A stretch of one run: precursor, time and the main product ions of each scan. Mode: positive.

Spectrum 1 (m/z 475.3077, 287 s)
|mass|Intensity|
|-----|-----|
|133.083|42|
|473.345|999|
|475.307|596|

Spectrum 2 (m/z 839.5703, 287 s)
|mass|Intensity|
|-----|-----|
|835.617|10|
|836.622|7|
|839.569|999|

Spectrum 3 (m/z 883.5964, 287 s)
|mass|Intensity|
|-----|-----|
|879.651|9|
|880.643|10|
|883.595|999|

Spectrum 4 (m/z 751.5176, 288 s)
|mass|Intensity|
|-----|-----|
|748.570|5|
|751.517|999|

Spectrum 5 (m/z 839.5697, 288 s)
|mass|Intensity|
|-----|-----|
|835.620|10|
|839.569|999|

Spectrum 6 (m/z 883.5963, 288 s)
|mass|Intensity|
|-----|-----|
|879.635|13|
|880.655|9|
|883.595|999|

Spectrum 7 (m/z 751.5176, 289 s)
|mass|Intensity|
|-----|-----|
|751.518|999|

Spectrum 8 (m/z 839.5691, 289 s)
|mass|Intensity|
|-----|-----|
|835.620|10|
|839.570|999|

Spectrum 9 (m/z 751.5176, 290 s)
|mass|Intensity|
|-----|-----|
|751.518|999|

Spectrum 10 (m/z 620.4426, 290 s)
|mass|Intensity|
|-----|-----|
|477.993|15|
|540.004|55|
|558.017|18|
|620.443|999|

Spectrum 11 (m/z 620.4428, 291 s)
|mass|Intensity|
|-----|-----|
|540.006|27|
|620.443|999|

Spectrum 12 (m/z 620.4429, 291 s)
|mass|Intensity|
|-----|-----|
|540.007|28|
|620.442|999|

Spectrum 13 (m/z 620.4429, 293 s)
|mass|Intensity|
|-----|-----|
|540.006|26|
|620.442|999|

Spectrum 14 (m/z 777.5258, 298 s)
|mass|Intensity|
|-----|-----|
|133.081|58|
|355.282|999|
|356.284|248|
|445.233|974|
|446.235|313|
|775.478|64|

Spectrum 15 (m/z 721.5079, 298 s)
|mass|Intensity|
|-----|-----|
|87.039|7|
|133.089|6|
|355.281|7|
|385.179|6|
|718.316|6|
|718.410|6|
|718.454|6|
|719.443|18|
|719.515|9|
|721.507|999|

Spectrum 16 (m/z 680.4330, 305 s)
|mass|Intensity|
|-----|-----|
|337.106|141|
|365.136|307|
|366.138|75|
|677.353|186|
|677.481|999|
|678.358|92|
|678.483|466|
|680.431|199|

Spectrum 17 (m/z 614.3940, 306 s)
|mass|Intensity|
|-----|-----|
|133.086|68|
|221.129|60|
|611.334|48|
|611.398|103|
|611.452|52|
|611.669|49|
|612.003|61|
|612.382|62|
|612.411|106|
|614.390|999|

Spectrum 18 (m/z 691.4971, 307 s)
|mass|Intensity|
|-----|-----|
|184.072|24|
|261.108|25|
|262.198|16|
|451.268|104|
|452.271|54|
|498.772|17|
|545.353|17|
|689.365|21|
|689.466|63|
|691.495|999|

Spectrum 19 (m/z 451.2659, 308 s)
|mass|Intensity|
|-----|-----|
|133.083|32|
|163.073|27|
|163.141|27|
|215.147|42|
|222.226|30|
|239.147|41|
|435.356|41|
|449.258|45|
|449.329|114|
|451.267|999|

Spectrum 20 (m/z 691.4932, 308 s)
|mass|Intensity|
|-----|-----|
|171.098|20|
|337.098|25|
|391.843|14|
|451.266|28|
|688.447|36|
|689.415|41|
|689.471|55|
|689.659|23|
|689.761|23|
|691.495|999|

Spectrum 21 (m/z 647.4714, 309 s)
|mass|Intensity|
|-----|-----|
|166.088|15|
|235.232|16|
|337.105|209|
|338.112|23|
|439.356|22|
|644.402|24|
|644.960|15|
|645.407|43|
|645.448|41|
|647.471|999|

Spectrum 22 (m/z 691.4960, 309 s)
|mass|Intensity|
|-----|-----|
|124.080|13|
|144.072|13|
|177.115|16|
|337.104|13|
|365.134|13|
|510.412|73|
|688.456|17|
|689.457|43|
|689.939|18|
|691.495|999|

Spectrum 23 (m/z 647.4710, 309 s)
|mass|Intensity|
|-----|-----|
|337.105|299|
|338.110|18|
|365.139|14|
|644.440|16|
|645.374|19|
|645.416|39|
|645.447|43|
|645.519|14|
|645.912|15|
|647.471|999|

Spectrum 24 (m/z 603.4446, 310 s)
|mass|Intensity|
|-----|-----|
|129.065|10|
|133.085|16|
|365.137|11|
|566.310|11|
|596.378|10|
|600.414|25|
|601.331|10|
|601.376|11|
|601.440|19|
|603.443|999|

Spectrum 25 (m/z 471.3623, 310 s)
|mass|Intensity|
|-----|-----|
|165.117|23|
|383.335|44|
|384.336|27|
|424.341|27|
|425.344|60|
|453.336|257|
|454.344|70|
|469.269|26|
|469.332|60|
|471.362|999|

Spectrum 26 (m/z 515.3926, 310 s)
|mass|Intensity|
|-----|-----|
|99.078|10|
|102.064|12|
|113.120|12|
|333.189|12|
|397.269|21|
|498.361|11|
|512.327|20|
|512.891|11|
|513.352|115|
|515.393|999|

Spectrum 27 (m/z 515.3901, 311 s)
|mass|Intensity|
|-----|-----|
|177.091|11|
|195.105|9|
|319.188|8|
|397.281|16|
|441.328|9|
|455.315|13|
|512.336|15|
|512.374|9|
|513.353|100|
|515.391|999|

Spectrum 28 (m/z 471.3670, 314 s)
|mass|Intensity|
|-----|-----|
|111.079|20|
|145.085|22|
|217.196|19|
|437.339|86|
|438.340|39|
|453.338|24|
|455.348|42|
|469.300|21|
|469.351|28|
|471.364|999|

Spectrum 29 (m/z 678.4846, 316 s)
|mass|Intensity|
|-----|-----|
|89.056|695|
|102.063|303|
|124.076|414|
|133.081|743|
|146.092|392|
|177.111|844|
|188.102|392|
|337.107|377|
|365.139|581|
|678.482|999|

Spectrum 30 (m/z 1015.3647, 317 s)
|mass|Intensity|
|-----|-----|
|133.082|86|
|177.116|120|
|377.219|55|
|601.308|87|
|971.840|77|
|982.351|69|
|1002.080|67|
|1011.583|72|
|1013.660|68|
|1015.363|999|

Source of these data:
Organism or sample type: Homo sapiens
Mass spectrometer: maXis
Clinical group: healthy
Material: skin
Data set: DrugMetabolism
